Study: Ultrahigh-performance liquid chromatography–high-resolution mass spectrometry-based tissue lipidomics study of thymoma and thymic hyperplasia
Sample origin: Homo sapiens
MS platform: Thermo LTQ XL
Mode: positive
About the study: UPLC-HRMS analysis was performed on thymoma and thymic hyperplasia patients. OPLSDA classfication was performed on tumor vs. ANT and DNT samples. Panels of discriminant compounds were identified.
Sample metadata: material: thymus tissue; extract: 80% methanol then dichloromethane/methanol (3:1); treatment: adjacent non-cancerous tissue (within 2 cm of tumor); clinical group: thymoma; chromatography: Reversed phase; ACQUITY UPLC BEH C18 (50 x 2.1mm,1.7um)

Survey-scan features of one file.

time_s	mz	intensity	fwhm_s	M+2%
311	754.534	4.0e3	12	-
313	531.348	5.7e3	71	-
313	130.122	4.4e3	20	-
314	678.564	4.5e3	13	-
316	143.154	9.5e3	77	-
317	104.106	2.7e4	85	-
317	510.485	5.3e3	10	-
318	123.055	5.9e4	27	-
318	137.045	4.7e4	11	-
319	116.143	4.5e4	223	-
319	139.122	8.2e3	25	-
319	139.050	6.6e3	9	-
319	158.081	6.4e3	47	-
319	325.219	5.2e3	53	-
323	122.096	1.0e4	88	-
325	117.138	7.1e4	9	-
325	698.497	5.9e4	8	7
325	754.558	3.8e3	8	-
326	196.834	6.3e3	10	-
326	251.143	5.1e3	47	-
328	1153.716	1.6e4	6	21
328	386.377	8.7e3	6	-
328	150.112	8.1e3	78	-
328	628.584	7.9e3	9	23
328	774.559	3.7e3	4	-
329	123.055	6.0e4	44	-
329	826.592	1.1e4	9	-
330	623.605	5.0e3	9	-
330	261.065	4.3e3	90	-
331	384.346	6.3e4	21	-
331	324.216	3.8e4	80	-
331	460.267	8.4e3	82	-
331	510.485	6.9e3	9	-
331	238.094	4.6e3	43	-
331	356.351	3.8e3	39	-
331	114.054	3.6e3	17	-
331	809.577	3.6e3	13	-
332	311.013	3.6e4	16	-
332	336.007	4.4e3	16	-
333	221.060	1.9e4	77	-
333	788.519	6.1e3	12	-
333	584.580	5.2e3	4	-
333	265.008	3.7e3	13	-
333	1194.815	3.7e3	20	-
333	158.963	3.5e3	80	-
334	250.956	2.1e4	13	-
334	201.008	1.4e4	78	-
334	136.061	1.3e4	79	-
334	677.556	1.3e4	9	-
334	385.349	8.7e3	19	-
334	488.392	7.7e3	74	-
334	122.080	6.6e3	9	-
334	378.999	5.6e3	10	-
334	224.956	5.2e3	8	-
334	131.117	4.2e3	59	-
334	832.237	4.2e3	21	-
335	338.341	2.3e4	12	-
335	196.826	7.0e3	4	-
336	186.148	6.7e3	28	-
336	756.572	3.4e3	10	-
337	802.593	6.8e3	11	-
337	196.154	6.7e3	18	-
337	494.564	5.0e3	14	-
337	294.981	4.8e3	54	-
337	129.102	4.0e3	14	-
337	794.877	3.6e3	28	-
339	102.091	3.6e4	280	-
339	832.582	5.8e3	10	-
339	632.606	5.1e3	29	-
339	584.532	4.3e3	6	-
339	431.382	4.1e3	29	-
339	172.152	3.6e3	18	-
339	152.070	3.6e3	19	-
339	573.489	3.4e3	53	-
340	544.455	2.3e4	28	-
340	703.572	5.3e3	14	-
340	790.555	4.6e3	19	-
340	388.340	3.6e3	82	-
340	654.565	3.4e3	10	-
342	425.360	3.7e3	28	-
342	115.086	3.6e3	22	-
343	111.055	5.3e3	16	-
344	103.122	4.3e4	78	-
344	466.532	8.2e3	9	-
345	876.556	2.0e4	10	15
345	116.081	9.3e3	79	-
345	545.458	8.7e3	26	-
346	196.835	5.5e3	5	-
347	556.563	5.7e3	8	-
347	721.582	3.4e3	10	-
348	137.045	4.5e4	58	-
348	572.486	1.1e4	68	-
349	118.122	4.1e3	10	-
350	158.117	4.8e3	8	-
351	628.491	4.0e4	8	-
351	600.459	1.0e4	10	-
351	397.235	8.8e3	8	-
351	902.571	7.2e3	14	-
352	541.584	6.8e3	7	-
353	196.834	1.0e4	13	-
353	584.538	6.0e3	11	-
353	102.128	5.6e3	4	-
354	540.493	3.1e4	8	-
354	540.431	1.1e4	9	-
354	543.552	6.0e3	8	-
354	540.850	4.2e3	13	-
354	429.300	4.1e3	5	-
354	220.039	4.0e3	24	-
354	639.569	3.4e3	12	-
355	540.579	2.6e4	7	-
355	541.562	1.7e4	10	-
355	540.448	1.4e4	12	-
355	540.615	1.2e4	13	-
355	540.623	1.1e4	14	-
355	903.574	4.1e3	13	-
355	965.924	3.8e3	7	-
355	540.894	3.6e3	11	-
355	542.053	3.5e3	8	-
356	135.385	7.4e3	12	-
356	540.900	5.0e3	12	-
356	540.805	4.4e3	10	-
356	562.514	4.4e3	13	-
356	198.713	4.4e3	9	-
356	541.842	3.8e3	6	-
356	540.263	3.7e3	7	-
356	540.872	3.5e3	8	-
356	541.266	3.4e3	11	-
357	541.550	4.3e4	12	-
357	640.564	1.1e4	12	-
357	541.466	9.3e3	8	-
357	135.260	5.6e3	10	-
357	541.996	5.4e3	10	-
357	540.865	4.1e3	7	-
358	135.135	1.5e4	13	-
358	196.831	1.3e4	14	-
358	541.598	8.3e3	8	-
358	541.587	6.7e3	9	-
358	764.518	6.7e3	8	-
358	768.550	6.1e3	8	-
358	794.854	5.3e3	13	-
358	965.949	4.0e3	13	-
358	146.080	3.4e3	37	-
359	540.588	1.8e4	12	-
359	273.493	8.4e3	9	-
359	198.716	8.1e3	15	-
359	102.125	5.3e3	8	-
359	540.300	5.2e3	9	-
359	429.313	4.9e3	10	-
359	541.684	3.5e3	9	-
359	540.792	3.5e3	10	-
360	566.547	2.5e4	16	-
360	198.718	8.2e3	11	-
360	523.598	5.4e3	32	-
360	618.209	5.0e3	11	-
361	541.082	4.2e3	12	-
361	227.164	3.5e3	28	-
362	152.070	5.0e3	8	-
362	540.654	4.3e3	4	-
363	852.557	3.7e3	13	-
364	652.446	4.4e3	8	-
365	524.502	3.6e3	7	-
366	668.558	8.9e3	9	-
366	196.827	7.5e3	8	-
366	198.720	5.1e3	11	-
367	516.423	1.5e4	40	-
367	719.566	9.1e3	10	-
368	878.572	5.6e3	12	-
369	117.138	7.3e4	12	-
371	283.299	6.9e3	10	-
371	540.156	3.7e3	17	-
372	124.038	4.2e3	23	-
373	171.149	5.6e4	96	-
373	240.268	3.1e4	9	-
374	241.252	6.6e3	10	-
374	538.173	3.5e3	16	-
375	760.509	6.1e3	20	-
375	198.721	4.7e3	20	-
376	152.070	3.8e3	19	-
377	117.138	7.4e4	4	-
377	123.055	5.9e4	80	-
377	744.551	3.4e4	10	-
377	660.637	1.8e4	88	-
377	194.117	7.7e3	38	-
377	524.538	4.8e3	11	-
378	572.486	2.2e4	11	-
378	437.344	1.2e4	70	-
379	544.455	2.4e4	26	5
379	740.519	7.0e3	15	-
380	100.075	9.4e3	33	-
381	144.101	2.5e4	46	-
381	110.059	2.2e4	241	-
381	556.527	1.1e4	12	-
381	175.163	5.9e3	119	-
381	470.418	5.7e3	28	-
383	686.553	3.9e3	36	-
384	137.045	4.6e4	38	-
384	576.547	6.0e3	9	-
385	141.113	2.2e4	40	-
385	557.531	3.8e3	10	-
385	770.566	3.7e3	15	-
386	832.581	8.7e3	13	-
386	582.506	6.6e3	11	-
386	658.622	5.9e3	61	-
386	1024.673	5.3e3	10	-
386	141.138	3.9e3	10	-
387	151.096	1.3e4	42	-
387	116.081	8.5e3	41	-
387	554.475	6.7e3	10	-
387	464.371	4.1e3	32	-
388	117.138	7.2e4	10	-
388	324.216	4.0e4	33	-
388	530.345	1.6e4	35	-
388	113.070	8.9e3	37	-
388	661.640	7.4e3	91	-
389	522.595	1.1e4	77	-
390	117.101	3.7e3	33	-
391	173.201	3.5e3	50	-
391	239.148	3.4e3	38	-
394	102.129	3.9e3	7	-
395	510.486	8.1e3	9	-
396	703.536	1.4e4	16	-
397	703.436	5.2e3	14	-
397	703.706	4.1e3	6	-
397	152.070	3.5e3	28	-
398	196.833	7.8e3	5	-
398	198.721	4.2e3	27	-
398	371.263	3.7e3	13	-
399	703.453	5.8e3	9	-
399	703.481	5.3e3	9	-
399	703.473	5.3e3	10	-
399	703.678	5.0e3	10	-
399	703.650	4.9e3	14	-
399	703.685	4.1e3	9	-
400	175.896	8.0e3	13	-
400	841.522	5.9e3	13	-
400	794.868	3.5e3	15	-
401	725.554	5.9e4	9	6
401	715.549	6.5e3	7	-
401	741.527	4.7e3	14	-
401	794.881	3.6e3	8	-
402	773.535	2.5e4	13	10
402	196.835	9.3e3	22	-
402	704.631	6.5e3	6	-
402	802.488	4.6e3	13	-
403	612.590	2.9e4	10	-
403	703.605	2.5e4	15	12
403	703.541	2.0e4	10	-
403	704.544	8.9e3	8	-
403	703.664	6.0e3	15	-
403	707.583	4.4e3	14	-
404	703.507	7.0e3	9	-
404	703.764	3.5e3	9	-
406	764.520	3.2e4	11	12
406	862.621	2.6e4	9	13
406	581.559	6.9e3	10	-
406	619.506	6.5e3	15	-
406	614.596	5.9e3	19	-
407	536.502	2.6e4	9	-
408	682.575	2.0e4	15	10
408	143.081	4.5e3	10	-
409	768.587	6.1e3	14	-
409	791.538	3.7e3	12	-
409	146.117	3.6e3	25	-
410	804.548	1.2e4	10	-
410	782.609	9.5e3	12	-
410	782.640	5.1e3	9	-
410	782.486	4.0e3	13	-
411	592.564	1.2e4	12	-
412	783.601	6.3e3	10	-
412	790.534	4.6e3	18	-
414	195.644	3.4e3	12	-
415	554.549	5.5e4	9	4
415	782.503	7.5e3	9	-
415	805.552	4.6e3	12	-
415	782.465	3.4e3	6	-
416	782.544	1.1e4	6	-
416	731.595	9.7e3	13	-
417	600.496	4.0e3	15	-
418	143.154	8.3e3	25	-
419	198.713	4.8e3	10	-
420	196.832	7.8e3	17	-
422	324.216	3.0e4	22	-
424	196.832	5.9e3	4	-
424	198.714	4.2e3	13	-
424	569.567	3.4e3	15	-
428	759.596	1.1e4	4	-
428	606.506	4.5e3	7	-
428	794.860	3.3e3	8	-
430	228.195	3.9e3	58	-
431	834.597	2.2e4	11	-
431	758.432	9.8e3	13	-
431	758.847	3.6e3	4	-
432	564.532	1.2e4	10	-
432	758.471	1.1e4	12	-
432	758.315	4.9e3	11	-
433	777.538	4.3e3	10	-
433	758.298	4.2e3	9	-
434	780.548	7.5e4	12	-
434	759.536	3.7e4	8	-
434	769.556	1.5e4	7	-
434	189.645	1.4e4	13	-
434	836.540	1.3e4	16	-
434	874.534	1.3e4	11	-
434	835.600	9.8e3	9	-
434	942.521	8.3e3	11	-
434	758.328	7.4e3	8	-
434	189.895	6.5e3	13	-
434	189.770	5.7e3	8	-
434	761.002	5.2e3	10	-
434	198.715	5.0e3	30	-
434	758.266	4.9e3	8	-
434	758.851	4.3e3	6	-
434	356.351	4.1e3	12	-
434	758.944	3.9e3	6	-
434	759.741	3.8e3	9	-
434	398.761	3.3e3	10	-
435	196.831	1.2e4	13	-
435	759.487	9.8e3	8	-
435	796.521	8.1e3	9	-
435	565.536	5.9e3	11	-
435	758.335	5.7e3	9	-
435	759.675	5.4e3	11	-
435	758.276	4.6e3	12	-
435	198.721	4.3e3	11	-
435	758.247	4.1e3	9	-
435	842.518	4.0e3	9	-
435	846.540	4.0e3	15	-
435	917.541	3.5e3	10	-
436	758.599	7.6e4	12	13
436	758.639	2.5e4	11	13
436	758.496	2.2e4	8	-
436	758.479	1.2e4	12	-
436	759.641	1.2e4	10	-
436	759.509	1.1e4	12	-
436	758.836	6.5e3	10	-
436	914.527	5.5e3	14	-
436	758.876	5.3e3	12	-
436	758.304	4.5e3	5	-
436	759.698	4.3e3	11	-
436	794.836	3.9e3	6	-
436	918.563	3.8e3	12	-
436	198.713	5.6e3	6	-
436	759.682	5.1e3	11	-
436	758.956	4.2e3	8	-
436	758.805	4.1e3	13	-
436	429.358	4.1e3	11	-
436	759.731	3.9e3	10	-
436	760.620	3.8e3	10	-
436	758.100	3.4e3	6	-
437	700.570	1.3e4	10	-
437	759.626	8.1e3	5	-
437	198.717	5.0e3	32	-
437	690.504	4.3e3	11	-
437	784.632	4.2e3	10	-
437	794.857	4.1e3	25	-
437	784.658	4.0e3	13	-
438	837.543	5.5e3	20	-
438	721.555	3.6e3	12	-
438	174.054	3.6e3	13	-
439	806.563	8.5e3	12	-
439	785.612	6.6e3	10	-
443	573.489	4.7e3	27	-
443	115.086	3.7e3	94	-
443	784.647	3.7e3	6	-
443	176.106	3.6e3	17	-
444	758.540	1.5e4	4	-
444	792.586	9.6e3	12	-
444	196.833	8.9e3	22	-
446	579.580	5.0e3	12	-
446	833.238	3.3e3	51	-
447	768.573	3.8e3	11	-
448	766.536	5.3e4	13	9
449	632.523	6.5e4	10	6
449	660.554	4.6e4	12	7
449	705.570	5.3e3	6	-
450	818.602	5.2e3	13	-
451	634.622	4.2e3	53	-
452	116.143	4.2e4	61	-
452	464.371	3.9e3	52	-
452	758.544	3.6e3	9	-
454	494.563	1.8e4	14	-
454	798.597	1.6e4	13	14
454	102.128	5.5e3	12	-
454	231.116	5.5e3	29	-
454	598.481	4.6e3	12	-
455	572.486	1.2e4	37	-
455	824.612	3.3e3	12	-
457	429.404	7.6e4	106	-
457	100.512	1.1e4	10	-
457	150.112	1.0e4	36	-
457	909.542	5.7e3	14	-
457	531.349	5.2e3	31	-
457	932.619	5.2e3	14	-
457	524.501	4.0e3	14	-
459	436.341	7.3e4	37	-
459	137.045	4.6e4	47	-
459	460.267	9.0e3	63	-
459	120.065	3.9e3	19	-
461	767.575	3.7e3	11	-
463	149.128	4.1e3	11	-
